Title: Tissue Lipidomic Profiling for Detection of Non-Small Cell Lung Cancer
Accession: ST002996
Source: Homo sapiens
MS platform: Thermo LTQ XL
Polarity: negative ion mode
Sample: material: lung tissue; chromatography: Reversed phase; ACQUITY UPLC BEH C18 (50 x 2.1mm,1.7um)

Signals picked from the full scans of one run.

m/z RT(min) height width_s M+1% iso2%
933.547 4.92 7.7e5 9 - -
733.500 4.92 7.0e5 14 59 -
193.132 4.92 6.2e5 10 - -
790.538 4.92 5.9e5 7 - -
560.227 4.92 5.6e5 9 - -
157.998 4.92 5.4e5 54 - -
135.029 4.92 5.3e5 15 - -
807.501 4.94 3.4e7 8 51 12
736.491 4.94 1.4e7 6 39 17
124.006 4.94 1.1e6 7 - -
139.006 4.94 9.1e5 18 - -
563.227 4.94 8.9e5 8 - -
195.050 4.96 1.4e6 22 - -
869.532 4.96 1.2e6 13 63 -
265.147 4.96 9.0e5 17 - -
846.534 4.96 8.2e5 14 - -
745.554 4.96 6.9e5 8 - -
905.515 4.96 5.3e5 10 - -
857.517 4.97 2.8e8 8 49 16
821.532 4.97 3.9e7 17 52 15
797.531 4.97 2.1e7 18 46 14
214.381 4.97 7.0e5 8 - -
833.517 4.99 2.6e7 22 - -
118.003 4.99 1.7e6 34 - -
759.517 5.01 2.7e6 16 59 16
733.548 5.01 2.6e6 10 46 -
187.941 5.01 1.6e6 23 - -
836.525 5.01 8.9e5 7 - -
126.903 5.01 8.8e5 24 - -
883.533 5.03 1.5e8 13 53 16
181.014 5.03 5.7e5 289 - -
732.481 5.05 8.4e5 13 - -
149.993 5.07 3.6e6 69 - -
693.470 5.07 2.4e6 11 36 14
585.328 5.07 1.0e6 19 - -
148.998 5.07 7.3e5 16 - -
191.018 5.09 2.6e6 32 9 -
133.998 5.09 8.4e5 14 - -
826.559 5.11 6.4e6 16 47 15
133.013 5.11 4.6e6 28 6 -
